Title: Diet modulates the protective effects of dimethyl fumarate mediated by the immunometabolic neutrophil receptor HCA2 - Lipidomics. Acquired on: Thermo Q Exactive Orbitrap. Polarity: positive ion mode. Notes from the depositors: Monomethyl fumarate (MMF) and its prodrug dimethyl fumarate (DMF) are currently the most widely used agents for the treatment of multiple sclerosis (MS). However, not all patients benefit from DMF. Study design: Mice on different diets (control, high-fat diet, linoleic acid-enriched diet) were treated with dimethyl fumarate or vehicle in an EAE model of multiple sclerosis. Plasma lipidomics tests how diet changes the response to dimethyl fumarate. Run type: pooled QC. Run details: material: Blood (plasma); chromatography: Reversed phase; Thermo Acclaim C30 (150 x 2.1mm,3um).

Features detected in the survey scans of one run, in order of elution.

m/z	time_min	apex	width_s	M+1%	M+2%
719.568	7.90	9.0e6	12	48	-
859.531	7.90	5.9e6	12	58	19
903.496	7.90	4.1e6	12	52	20
971.483	7.90	1.9e6	9	47	-
741.552	7.90	1.8e6	9	-	-
1741.038	7.90	1.6e6	9	48	34
1736.090	7.90	1.2e6	7	-	-
1718.056	7.90	1.2e6	9	-	-
1762.018	7.90	1.1e6	7	-	-
1709.057	7.90	1.1e6	9	129	-
1662.057	7.90	1.0e6	19	-	-
1639.068	7.90	1.0e6	21	-	-
1786.009	7.90	7.1e5	16	-	-
1764.023	7.90	6.8e5	13	-	-
780.627	7.90	5.9e5	9	-	-
1685.052	7.95	2.1e6	13	98	105
715.575	7.95	9.8e5	13	-	-
936.653	7.95	7.6e5	21	114	-
1720.064	7.95	7.3e5	19	70	-
1685.555	7.95	5.6e5	9	-	-
817.052	7.95	5.5e5	17	-	-
1674.062	7.95	5.2e5	19	85	-
1754.041	7.95	4.7e5	11	-	-
1756.054	7.95	3.5e5	23	-	-
1610.108	7.98	3.4e6	16	93	-
1560.095	7.98	3.4e6	14	72	-
782.509	7.98	3.4e6	14	54	-
1641.090	7.98	3.0e6	11	91	58
718.537	7.98	2.9e6	16	37	15
1538.113	7.98	2.8e6	14	110	56
1663.070	7.98	2.5e6	16	103	77
738.541	7.98	1.6e6	14	48	-
889.526	7.98	1.5e6	20	62	-
1087.684	7.98	1.2e6	14	61	-
1207.832	7.98	1.2e6	14	98	-
1194.322	7.98	9.7e5	18	-	-
1182.323	7.98	7.9e5	14	130	-
724.631	7.98	5.6e5	9	-	-
790.571	7.98	5.0e5	19	49	-
1648.073	7.98	4.5e5	9	-	-
1598.107	7.98	4.4e5	22	126	-
714.506	7.98	4.3e5	16	-	-
1242.326	7.98	3.9e5	21	-	-
1635.584	7.98	3.1e5	11	-	-
586.437	8.02	5.0e6	11	41	-
907.530	8.02	4.1e6	14	52	17
820.523	8.02	4.0e6	17	47	-
1195.330	8.02	3.3e6	11	128	-
885.547	8.02	3.2e6	14	82	25
1667.104	8.02	2.7e6	14	101	54
805.052	8.02	2.0e6	19	-	-
1689.085	8.02	1.9e6	19	112	86
1654.095	8.02	1.6e6	11	77	52
1586.613	8.02	1.6e6	11	-	-
841.617	8.02	1.4e6	17	50	-
1711.070	8.02	1.3e6	16	130	71
530.374	8.02	8.0e5	11	-	-
911.615	8.02	7.7e5	14	-	-
794.057	8.02	7.0e5	11	-	-
1229.320	8.02	6.7e5	8	124	-
1766.048	8.02	6.6e5	16	73	-
1699.066	8.02	5.7e5	20	-	-
1241.823	8.02	5.4e5	22	-	-
1650.083	8.02	5.3e5	25	-	-
840.621	8.02	5.0e5	17	-	-
1788.029	8.02	4.3e5	23	-	-
1149.553	8.02	3.4e5	14	-	-
878.567	8.08	4.3e6	32	55	-
790.535	8.08	3.1e6	15	54	-
929.509	8.08	1.6e6	14	45	-
664.527	8.08	1.6e6	15	42	-
764.522	8.08	1.5e6	12	41	-
940.523	8.08	1.3e6	21	52	-
1617.087	8.08	1.3e6	12	84	62
810.600	8.08	1.1e6	9	44	-
1640.071	8.08	1.1e6	24	-	-
1550.110	8.08	9.5e5	9	-	-
745.478	8.08	9.1e5	14	-	-
862.506	8.08	8.0e5	17	-	-
1572.097	8.08	7.5e5	12	105	98
1008.511	8.08	7.4e5	21	66	-
1076.501	8.08	4.5e5	24	-	-
814.570	8.08	4.4e5	12	-	-
804.627	8.08	4.4e5	14	-	-
1219.828	8.08	3.5e5	25	-	-
761.590	8.08	2.8e5	12	-	-
1127.571	8.08	2.7e5	21	-	-
852.558	8.13	5.3e6	12	44	-
857.517	8.13	3.0e6	14	58	-
835.532	8.13	2.5e6	14	-	-
507.401	8.13	2.2e6	10	27	-
879.496	8.13	1.9e6	10	41	-
914.639	8.13	6.5e5	19	76	-
1523.129	8.13	6.3e5	17	-	-
947.480	8.13	5.5e5	10	37	-
946.555	8.13	5.2e5	10	-	-
1015.472	8.13	4.3e5	10	-	-
556.530	8.13	3.7e5	10	-	-
866.623	8.13	3.3e5	16	-	-
844.585	8.13	2.9e5	16	-	-
781.642	8.18	6.9e5	10	-	-
779.605	8.18	6.1e5	19	-	-
718.582	8.18	5.2e5	10	-	-
816.550	8.22	2.6e6	16	47	-
1476.857	8.22	2.5e6	13	80	36
1498.839	8.22	1.5e6	13	78	39
882.599	8.22	1.3e6	16	61	22
1493.882	8.22	1.1e6	13	93	42
862.550	8.22	4.9e5	10	-	-
1648.052	8.22	4.6e5	10	107	83
892.627	8.22	4.5e5	16	106	-
973.502	8.22	4.1e5	10	-	-
690.541	8.22	4.1e5	19	54	-
829.678	8.22	2.9e5	16	-	-
623.503	8.26	9.3e6	16	44	-
601.519	8.26	6.8e6	13	40	10
740.559	8.26	5.8e6	17	43	13
839.553	8.26	4.8e6	10	52	16
844.508	8.26	2.1e6	10	51	-
883.531	8.26	1.6e6	13	80	-
822.527	8.26	1.6e6	13	44	-
607.390	8.26	1.2e6	10	35	-
866.491	8.26	1.0e6	10	49	-
905.513	8.26	1.0e6	10	51	-
762.540	8.26	8.7e5	10	53	-
791.604	8.26	6.3e5	10	47	-
934.477	8.26	3.8e5	10	-	-
881.580	8.26	3.2e5	16	-	-
867.584	8.26	2.5e5	10	-	-
846.522	8.29	4.7e6	17	47	15
816.589	8.29	2.7e6	14	54	-
834.526	8.29	1.6e6	10	-	-
714.542	8.29	9.4e5	13	47	-
1192.803	8.29	8.9e5	10	96	-
801.581	8.29	3.7e5	30	-	-
766.535	8.35	9.1e6	10	43	-
759.561	8.35	4.4e6	17	15	-
1216.750	8.35	3.6e6	8	-	-
649.517	8.35	2.3e6	15	47	-
740.523	8.35	1.9e6	10	52	-
827.598	8.35	1.8e6	21	-	-
750.564	8.35	9.2e5	10	39	-
922.553	8.35	9.1e5	19	-	-
1526.115	8.35	4.3e5	10	-	-
805.619	8.39	6.2e6	13	-	-
913.525	8.39	1.8e6	25	-	-
1589.133	8.46	8.9e6	19	-	-
766.573	8.46	4.0e6	15	37	-
1610.108	8.46	3.7e6	22	89	-
1550.111	8.46	3.0e6	9	85	-
847.597	8.46	2.3e6	12	51	-
2027.400	8.46	2.0e6	16	-	-
1459.119	8.46	1.8e6	16	-	-
1622.111	8.46	1.8e6	16	-	-
800.580	8.46	1.0e6	32	-	-
1652.088	8.46	9.1e5	25	128	-
1583.617	8.50	9.1e6	13	103	-
1634.612	8.50	8.7e6	13	87	22
807.650	8.50	8.2e6	16	-	-
1407.142	8.50	7.6e6	10	-	-
1572.625	8.50	6.1e6	13	-	-
2441.678	8.50	5.4e6	13	-	-
1179.833	8.50	5.2e6	13	141	-
1231.331	8.50	4.5e6	13	154	-
1576.128	8.50	3.9e6	16	107	53
1428.121	8.50	3.4e6	16	81	-
1571.620	8.50	3.3e6	13	-	-
2039.395	8.50	3.2e6	13	-	-
685.560	8.50	2.8e6	13	-	-
1128.832	8.50	2.8e6	13	-	-
716.554	8.50	2.5e6	15	43	-
1566.119	8.50	2.4e6	9	-	-
1597.118	8.50	2.3e6	19	78	109
2019.888	8.50	2.1e6	13	-	-
1668.608	8.50	1.9e6	13	-	-
1220.340	8.50	1.7e6	16	211	-
1622.605	8.50	1.6e6	13	208	-
1481.111	8.50	1.6e6	13	-	-
1213.827	8.50	1.5e6	13	-	-
790.576	8.50	1.5e6	19	-	-
1936.904	8.50	1.0e6	19	-	-
865.620	8.50	9.0e5	22	-	-
1513.094	8.55	8.7e6	19	-	-
776.577	8.55	7.3e6	15	43	-
1535.157	8.55	5.4e6	12	94	47
1999.898	8.55	2.8e6	12	-	-
807.672	8.55	2.6e6	19	-	-
2050.397	8.55	2.1e6	10	-	-
1703.098	8.55	1.9e6	16	74	-
1193.344	8.55	1.8e6	19	-	-
1595.620	8.55	1.7e6	16	180	-
1647.116	8.55	1.4e6	16	186	-
2040.898	8.55	1.3e6	12	-	-
1670.109	8.55	1.1e6	16	-	-
666.483	8.55	1.0e6	16	-	-
1677.092	8.55	9.5e5	19	74	-
1664.160	8.61	6.8e6	12	100	45
1557.129	8.61	4.2e6	12	84	-
1534.080	8.61	3.4e6	10	55	-
802.594	8.61	3.1e6	22	57	-
1630.106	8.61	1.5e6	27	85	-
817.561	8.61	9.2e5	13	-	-
599.502	8.66	9.3e6	13	50	-
728.519	8.66	9.0e6	13	41	-
815.551	8.66	4.6e6	13	-	-
1560.091	8.71	4.5e6	13	106	-
625.518	8.77	7.7e6	17	52	-
841.568	8.77	3.8e6	17	-	-
826.595	8.77	1.8e6	36	-	-
1536.092	8.83	6.8e6	14	120	-
1520.208	8.83	6.1e6	14	70	-
1488.092	8.83	4.4e6	14	81	-
732.621	8.83	3.7e6	14	-	-
1562.608	8.83	3.2e6	18	-	-
1607.102	8.83	2.4e6	21	63	-
1656.110	8.83	1.9e6	18	-	-
797.586	8.83	1.3e6	21	-	-
2345.681	8.89	9.0e6	14	159	-
1955.408	8.89	8.1e6	27	126	-
2357.677	8.89	7.4e6	11	73	70
2358.183	8.89	7.2e6	14	73	68
1575.116	8.89	7.1e6	14	134	-
2347.187	8.89	6.5e6	31	166	-
1195.327	8.89	6.3e6	14	142	-
1967.901	8.89	5.1e6	27	119	-
623.503	8.89	4.9e6	14	-	-
1184.338	8.89	3.7e6	18	-	-
2356.165	8.89	2.4e6	14	-	-
1544.136	8.89	2.2e6	21	-	-
2350.678	8.89	1.9e6	14	-	-
793.556	8.89	1.9e6	18	-	-
820.525	8.89	1.8e6	14	-	-
1979.400	8.94	7.0e6	14	-	-
1979.905	8.94	6.7e6	14	-	-
1588.626	8.94	5.9e6	14	303	-
575.502	8.94	4.4e6	14	-	-
2373.698	8.94	3.7e6	21	-	-
1573.105	8.94	3.3e6	28	-	-
2305.669	8.94	2.8e6	25	158	-
1965.399	8.94	2.3e6	45	239	-
2395.690	9.00	7.7e6	11	-	-
790.540	9.00	4.0e6	11	49	-
1954.901	9.07	6.2e6	25	-	-
601.518	9.07	6.2e6	15	43	-
2333.187	9.07	6.1e6	14	162	-
1500.121	9.07	5.6e6	15	98	-
1550.616	9.07	5.1e6	27	-	-
705.588	9.12	9.1e6	28	29	-
1490.113	9.12	7.3e6	14	104	60
2286.680	9.12	6.7e6	10	42	-
1148.335	9.12	6.2e6	13	107	-
2287.190	9.12	6.0e6	10	-	-
1908.911	9.12	5.6e6	13	-	-
1941.898	9.12	5.6e6	27	177	-
1563.623	9.12	5.0e6	25	-	-
2300.196	9.12	4.2e6	10	-	-
2307.673	9.12	4.0e6	25	-	-
1921.424	9.12	3.5e6	17	73	-
1921.925	9.12	3.1e6	20	-	-
769.560	9.12	1.8e6	20	114	-
1516.931	9.18	9.3e6	13	-	-
1517.335	9.18	9.2e6	13	-	-
758.681	9.18	7.4e6	13	-	-
1914.371	9.18	5.8e6	13	-	-
760.646	9.18	5.8e6	17	-	-
2688.463	9.18	5.6e6	13	56	-
379.027	9.18	4.8e6	13	-	-
2688.970	9.18	4.5e6	13	65	-
760.632	9.18	4.1e6	13	-	-
379.278	9.18	4.0e6	13	-	-
2300.703	9.24	5.6e6	17	69	-
796.521	9.24	5.4e6	20	41	-
1927.882	9.24	4.9e6	13	-	-
1933.909	9.24	3.6e6	20	-	-
1940.387	9.24	3.1e6	13	-	-
2313.680	9.24	3.0e6	17	60	-
1964.397	9.24	2.2e6	24	-	-
2335.691	9.29	9.2e6	17	84	51
2335.191	9.29	9.0e6	17	90	-
599.502	9.29	8.6e6	13	53	-
2348.700	9.29	7.1e6	21	94	46
2348.198	9.29	6.2e6	20	71	-
2326.706	9.29	4.2e6	13	-	-
1582.105	9.29	3.7e6	28	92	-
1586.112	9.29	3.4e6	13	-	-
1934.431	9.29	2.7e6	20	-	-
1569.605	9.29	2.7e6	20	-	-
651.532	9.29	2.2e6	20	56	-
721.477	9.29	1.7e6	24	-	-
1972.898	9.29	1.7e6	13	-	-
770.567	9.35	8.1e6	17	46	-
1525.103	9.35	7.7e6	13	55	-
1577.135	9.35	6.8e6	24	112	-
1185.345	9.35	6.5e6	27	143	-
1566.640	9.35	6.1e6	13	-	-
1969.417	9.35	5.1e6	38	117	-
2361.706	9.35	3.2e6	20	-	-
1590.642	9.35	3.1e6	10	-	-
1981.926	9.35	3.0e6	10	-	-
2338.193	9.35	3.0e6	20	-	-
1977.905	9.35	2.8e6	24	-	-
2339.681	9.35	2.2e6	34	86	-
1960.895	9.35	1.9e6	20	-	-
1972.390	9.35	1.5e6	27	-	-
2352.679	9.35	1.5e6	24	-	-
1961.406	9.35	1.2e6	14	-	-
625.518	9.40	8.1e6	17	46	23
848.537	9.40	6.0e6	14	52	-
1550.116	9.40	5.4e6	38	-	-
1198.353	9.40	3.9e6	14	115	-
816.591	9.40	3.5e6	14	49	-
1632.115	9.40	2.3e6	14	113	-
822.539	9.40	2.2e6	17	-	-
1607.105	9.40	2.2e6	14	98	-
823.592	9.40	1.1e6	21	-	-
717.592	9.46	5.8e6	14	43	-
842.627	9.46	5.4e6	14	63	-
846.597	9.46	2.6e6	14	-	-
1656.117	9.46	7.6e5	21	-	-
1603.152	9.52	1.6e6	14	-	-
1535.170	9.58	8.7e6	14	142	-
753.670	9.58	8.6e6	14	43	-
575.502	9.58	5.7e6	14	-	-
753.705	9.58	4.8e6	14	-	-
1549.190	9.58	3.4e6	11	-	-
1638.144	9.58	2.3e6	28	149	-
1548.187	9.58	2.2e6	11	-	-
1605.172	9.58	2.0e6	34	-	-
1196.878	9.58	1.3e6	20	-	-
1184.375	9.58	1.1e6	20	-	-
1588.663	9.58	1.1e6	20	-	-
751.600	9.63	4.1e6	17	-	-
1645.109	9.63	2.8e6	14	114	-
1499.173	9.70	5.7e6	13	81	-
1530.142	9.70	5.3e6	10	92	-
1555.150	9.70	4.2e6	17	66	-
1796.096	9.70	4.0e6	13	82	-
1693.122	9.70	3.8e6	20	85	-
1602.177	9.70	3.7e6	13	-	-
1717.117	9.70	3.6e6	17	78	80
1664.158	9.70	2.6e6	17	50	-
1600.166	9.70	2.5e6	17	-	-
785.649	9.70	1.7e6	13	-	-
1495.143	9.70	1.3e6	24	-	-
1679.135	9.70	8.7e5	17	-	-
748.528	9.75	8.6e6	13	53	-
742.538	9.75	6.9e6	13	49	-
1551.154	9.75	5.2e6	13	65	28
1519.179	9.75	4.3e6	13	120	-
1574.149	9.75	3.9e6	17	96	-
601.519	9.75	2.9e6	17	-	-
1721.155	9.75	2.9e6	13	114	-
931.525	9.75	2.1e6	17	57	-
810.519	9.75	2.0e6	17	-	-
1525.189	9.75	1.2e6	9	-	-
692.559	9.80	8.4e6	17	40	-
1614.140	9.80	4.0e6	42	105	-
774.544	9.80	2.2e6	17	-	-
1609.187	9.80	1.8e6	20	-	-
1715.104	9.80	1.6e6	20	95	-
1684.136	9.80	1.3e6	24	-	-
1743.133	9.80	1.1e6	14	-	-
840.586	9.80	9.5e5	14	-	-
769.554	9.80	8.1e5	20	-	-
788.556	9.86	5.0e6	17	48	-
1580.162	9.86	4.1e6	28	95	56
1606.177	9.86	2.4e6	17	79	-
1604.163	9.86	2.3e6	38	-	-
1564.125	9.86	1.3e6	11	-	-
1659.140	9.86	1.3e6	17	91	88
814.571	9.86	1.2e6	31	74	-
1211.361	9.86	1.1e6	14	110	-
1682.128	9.86	9.0e5	14	-	-
899.559	9.86	7.0e5	20	-	-
829.619	9.91	6.9e6	17	54	17
885.547	9.91	4.8e6	13	77	-
863.564	9.91	4.3e6	13	50	-
900.570	9.91	2.2e6	44	-	-
1648.143	9.91	1.7e6	20	62	44
1669.117	9.91	1.0e6	45	113	-
1447.031	9.98	3.2e6	13	89	-
804.553	9.98	2.4e6	33	64	-
1482.019	9.98	1.9e6	13	-	-
907.529	9.98	1.8e6	13	-	-
804.612	9.98	1.7e6	16	41	-
813.548	9.98	1.0e6	13	-	-
968.560	9.98	4.3e5	23	-	-
766.538	10.03	7.9e6	11	47	-
570.547	10.03	7.3e6	13	38	-
1469.014	10.03	6.1e6	13	88	46
701.409	10.03	5.4e6	15	47	-
1384.952	10.03	4.5e6	9	-	-
1363.856	10.03	4.5e6	9	96	-
439.203	10.03	4.3e6	9	-	-
726.462	10.03	4.0e6	11	48	-
1438.042	10.03	2.8e6	15	89	-
1495.027	10.03	2.7e6	15	103	58
625.519	10.03	2.0e6	15	47	-
667.444	10.03	1.8e6	11	-	-
867.585	10.03	1.6e6	11	-	-
